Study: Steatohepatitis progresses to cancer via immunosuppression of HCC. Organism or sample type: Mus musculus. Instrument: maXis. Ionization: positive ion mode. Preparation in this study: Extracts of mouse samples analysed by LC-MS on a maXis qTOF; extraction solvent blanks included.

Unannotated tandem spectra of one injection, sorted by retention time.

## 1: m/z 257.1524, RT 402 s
93.069:18 95.086:7 109.099:10 121.100:9 135.121:9 146.044:7 147.114:10 164.075:16 170.082:9 171.083:12 175.145:8 177.086:11 178.092:16 185.092:8 191.102:11 197.102:9 198.108:18 206.103:11 212.104:10 215.084:7 216.127:23 225.132:100 233.126:23 234.137:95 236.820:8 237.136:22 239.141:8 243.139:13 245.139:8 246.147:51 248.141:7 255.148:10 257.150:9

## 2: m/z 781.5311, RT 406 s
247.167:3 307.262:69 308.266:9 339.266:6 357.277:100 358.281:21 373.271:3 375.286:23 767.579:3

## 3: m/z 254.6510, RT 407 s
83.087:8 109.101:13 137.056:27 148.060:10 150.062:16 157.068:19 161.131:9 168.084:15 170.080:12 171.079:11 177.039:12 177.083:16 177.160:9 178.088:16 188.098:9 192.104:9 205.095:8 212.065:9 212.129:9 215.051:8 216.132:14 225.130:100 233.073:8 234.136:40 235.205:8 236.901:12 237.082:11 239.142:11 243.144:19 245.139:19

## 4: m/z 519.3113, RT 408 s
81.071:7 86.099:10 106.040:7 124.035:15 124.999:9 132.099:9 151.083:7 159.114:7 174.021:9 184.049:8 184.072:19 241.170:9 252.268:22 264.268:46 265.271:21 311.162:7 329.177:7 335.187:7 353.188:7 395.228:11 413.234:10 431.244:29 449.255:33 450.262:16 467.218:10 467.261:15 471.291:17 472.290:7 495.259:14 499.369:7 501.296:100 502.270:11 502.295:15 517.260:19 517.303:17 517.354:34

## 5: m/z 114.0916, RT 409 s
90.948:15 114.093:100

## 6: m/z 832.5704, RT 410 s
216.061:4 268.259:3 299.257:53 300.262:10 357.280:7 379.219:4 422.266:9 437.191:10 438.197:3 440.275:100 441.278:28 442.280:6

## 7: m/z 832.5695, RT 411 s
268.262:4 299.257:41 300.259:11 357.278:5 379.225:4 422.266:8 437.189:8 440.276:100 441.278:19 442.287:5

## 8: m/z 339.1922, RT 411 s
119.088:15 148.003:11 163.110:16 186.081:12 187.223:11 194.083:11 203.053:8 206.968:7 212.143:8 218.073:13 238.964:8 239.175:11 244.224:11 247.176:11 253.021:10 267.090:6 272.014:10 273.057:9 273.701:11 282.270:11 283.105:12 289.091:12 303.252:10 320.931:11 321.181:100 321.254:40 322.182:43 323.196:22 332.124:9 337.145:11 337.237:52

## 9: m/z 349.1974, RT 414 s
81.076:10 95.088:6 97.071:10 110.073:8 122.102:4 145.098:12 160.078:13 182.058:6 201.053:6 215.177:8 228.112:7 236.877:4 251.168:6 255.094:9 263.097:5 264.077:6 270.168:11 276.142:9 277.103:3 283.111:4 289.706:7 300.218:6 307.176:4 315.193:9 315.231:5 316.193:5 329.217:6 331.192:6 333.139:5 341.121:8 347.164:8 347.207:5 347.253:11 347.288:8 349.197:100

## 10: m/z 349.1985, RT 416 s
86.910:11 119.062:7 121.102:10 126.129:7 127.072:13 173.097:12 173.133:9 205.190:9 209.108:8 212.029:12 212.113:10 225.039:6 231.189:10 237.218:10 249.154:17 265.110:10 277.207:12 288.127:11 293.093:9 305.203:9 319.249:8 329.265:14 331.189:11 332.221:10 333.247:13 336.135:12 337.211:12 347.180:11 347.319:9 349.199:100

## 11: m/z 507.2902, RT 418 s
81.070:18 83.049:11 91.053:19 113.067:10 131.088:11 143.082:11 151.147:11 160.123:12 162.021:41 163.978:11 171.115:12 179.048:44 180.049:12 188.910:12 203.146:14 224.171:10 231.148:13 235.068:15 244.736:15 271.166:16 306.203:11 327.271:11 348.212:12 353.193:10 381.231:23 416.282:11 445.195:21 463.197:15 471.329:11 493.283:15 501.317:17 504.326:15 504.380:14 505.275:22 505.327:18 507.288:100

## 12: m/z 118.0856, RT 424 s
114.535:5 118.086:100

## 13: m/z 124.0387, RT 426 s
84.963:3 124.038:100

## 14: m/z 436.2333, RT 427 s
81.069:25 91.057:9 99.044:9 125.095:10 133.104:15 135.083:10 143.084:8 159.118:16 161.126:9 183.120:11 185.134:13 187.158:13 191.110:10 225.164:9 239.174:10 241.197:10 254.282:10 263.232:9 268.261:20 282.274:18 298.042:10 299.257:100 349.233:10 359.198:14 379.209:9 383.328:14 388.128:9 394.241:13 401.177:9 401.298:17 403.192:10 417.293:18 429.680:10 434.234:16 434.344:24 436.235:54

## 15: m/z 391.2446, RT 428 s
81.071:8 83.086:3 85.031:3 91.058:4 106.071:4 138.059:4 155.110:4 164.066:3 164.086:3 189.094:3 207.135:4 213.051:3 215.143:3 215.185:5 220.136:3 229.121:3 229.157:3 230.079:3 245.234:4 263.231:9 265.274:3 277.124:4 283.088:4 287.005:3 305.241:3 307.269:3 315.201:3 353.120:3 355.246:3 370.220:4 371.199:5 372.296:3 373.266:5 389.226:10 389.261:6 391.242:100

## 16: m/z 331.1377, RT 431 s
81.073:11 87.033:13 87.097:10 99.025:14 102.966:20 123.113:21 125.037:10 133.099:24 145.102:11 147.118:12 149.062:12 149.095:12 154.997:14 158.128:12 162.984:11 164.062:10 167.087:23 187.144:18 215.067:12 215.984:15 219.120:22 223.077:13 233.132:12 239.142:10 247.167:11 249.178:16 267.210:11 273.157:11 277.218:12 279.148:25 295.111:11 301.067:11 311.166:10 313.125:100 315.132:18 331.142:32

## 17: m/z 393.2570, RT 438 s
83.026:5 97.103:5 146.023:5 147.116:4 154.944:4 161.089:4 165.127:6 167.111:5 177.089:7 183.106:5 184.073:5 187.111:5 191.804:6 242.908:6 245.223:4 246.161:4 249.186:4 251.227:5 259.200:5 267.062:5 267.208:4 271.206:5 281.177:5 297.102:5 322.202:4 322.910:4 330.121:6 331.265:8 337.155:5 343.410:6 345.227:5 373.311:5 375.284:6 380.264:5 391.242:73 393.258:100

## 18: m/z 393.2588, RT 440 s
94.074:3 95.086:3 119.080:2 123.117:4 145.100:3 149.130:2 155.110:4 159.117:3 163.151:4 177.155:3 189.132:3 193.120:3 195.172:3 211.144:3 219.106:4 222.109:3 233.091:3 251.187:2 259.137:3 280.113:3 282.272:4 288.105:3 288.894:3 313.218:3 327.231:3 334.166:3 345.280:2 355.174:4 362.694:3 364.188:4 367.747:3 374.271:3 379.299:3 382.272:3 391.240:70 393.258:100

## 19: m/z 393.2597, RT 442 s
83.089:9 106.067:4 123.111:3 131.066:3 133.097:4 139.103:3 159.008:5 161.134:4 189.072:5 197.049:4 202.102:3 213.149:3 215.044:6 216.147:5 227.083:3 229.157:4 235.122:3 243.230:5 257.130:3 259.142:4 291.228:3 295.168:4 295.944:5 297.105:5 303.170:3 306.945:5 355.265:4 369.188:4 371.114:4 373.688:4 374.291:4 375.296:5 391.135:5 391.242:100 393.259:83

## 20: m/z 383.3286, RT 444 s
81.072:9 83.086:6 105.069:12 107.085:6 120.089:7 128.072:6 131.082:12 135.121:9 136.934:7 143.072:5 145.101:11 156.087:6 157.103:12 159.117:8 161.130:7 163.142:9 173.138:9 175.148:10 177.164:8 179.070:5 189.164:10 199.156:8 201.168:6 205.130:10 212.096:8 212.148:6 227.179:5 263.235:11 335.678:6 347.262:6 349.662:5 363.310:5 368.283:11 378.447:6 381.257:9 383.329:100

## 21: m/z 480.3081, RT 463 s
86.097:5 104.106:48 105.111:3 119.084:4 121.103:5 123.118:6 124.999:18 155.009:9 165.091:5 181.027:7 184.073:34 185.080:4 216.062:5 240.096:6 308.291:12 309.307:3 313.273:31 339.287:92 340.291:13 419.255:4 425.332:3 443.350:6 462.297:24 477.327:4 478.374:4 480.312:100

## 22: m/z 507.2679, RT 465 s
98.989:2 104.107:9 109.103:2 131.083:2 133.102:2 142.033:2 176.990:7 184.071:9 191.048:2 195.000:16 199.138:2 200.004:2 227.138:2 269.036:6 313.275:23 314.277:2 315.278:4 317.210:2 345.273:2 363.286:2 364.160:2 365.299:5 389.278:2 415.220:3 455.252:2 473.368:4 489.229:2 489.263:2 489.354:3 491.330:2 491.783:2 504.250:5 504.342:13 505.349:10 505.428:2 507.269:100

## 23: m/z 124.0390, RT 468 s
123.055:11 123.092:7 124.039:100 124.086:34

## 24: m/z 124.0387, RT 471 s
89.023:4 124.039:100

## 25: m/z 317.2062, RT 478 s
94.085:6 95.089:7 97.104:7 129.068:6 136.929:4 147.115:4 149.099:5 149.132:5 150.107:4 154.942:4 159.108:4 164.991:4 171.062:6 173.096:8 180.099:8 189.124:7 205.096:6 210.965:3 214.053:7 217.042:7 228.975:5 239.200:4 246.984:9 247.098:6 253.091:5 256.143:7 261.143:4 275.127:6 276.126:6 281.241:6 296.180:11 297.230:6 303.012:4 308.066:4 315.167:4 317.206:100

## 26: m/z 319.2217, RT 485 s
99.025:4 109.061:5 113.064:5 120.087:6 136.926:4 149.137:5 152.007:4 163.106:3 165.091:4 170.912:4 172.116:4 179.148:8 180.032:5 204.080:5 215.133:4 237.099:4 239.965:4 253.147:5 276.169:3 280.148:3 297.119:4 300.202:6 303.233:8 311.054:4 315.201:6 317.204:21 319.222:100

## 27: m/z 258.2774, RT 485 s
85.103:3 97.100:5 111.983:5 130.999:6 147.088:6 175.142:6 183.074:12 206.102:6 219.070:5 229.123:7 237.121:9 243.083:6 249.230:7 255.152:7 256.303:7 258.278:100

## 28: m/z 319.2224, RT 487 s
86.095:4 123.114:9 125.100:7 126.133:5 136.961:7 154.002:8 173.135:6 179.139:6 180.022:5 185.092:9 190.078:5 225.020:7 225.148:5 239.169:8 240.269:10 246.954:5 246.989:7 248.027:7 257.084:9 257.141:6 258.011:7 264.240:5 267.165:3 273.225:7 303.015:5 303.237:10 306.679:7 315.151:10 315.692:5 317.166:8 317.206:32 319.220:100

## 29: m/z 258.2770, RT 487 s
121.104:6 124.050:9 130.063:8 130.999:8 157.099:7 166.056:9 172.955:3 191.047:10 201.108:4 201.202:4 209.156:5 223.045:8 256.298:13 258.279:100

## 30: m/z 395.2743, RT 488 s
81.072:3 85.105:2 95.084:3 100.062:3 107.049:2 149.130:3 176.024:4 179.013:3 183.102:3 201.158:2 209.192:2 209.797:2 210.057:3 221.190:2 224.156:2 237.128:3 257.110:2 273.259:4 292.186:2 314.009:4 337.176:2 338.203:3 339.221:2 346.224:2 367.018:2 375.281:3 376.246:3 379.278:5 380.243:3 380.275:2 387.762:2 393.204:3 393.267:8 393.305:5 393.337:2 395.276:100
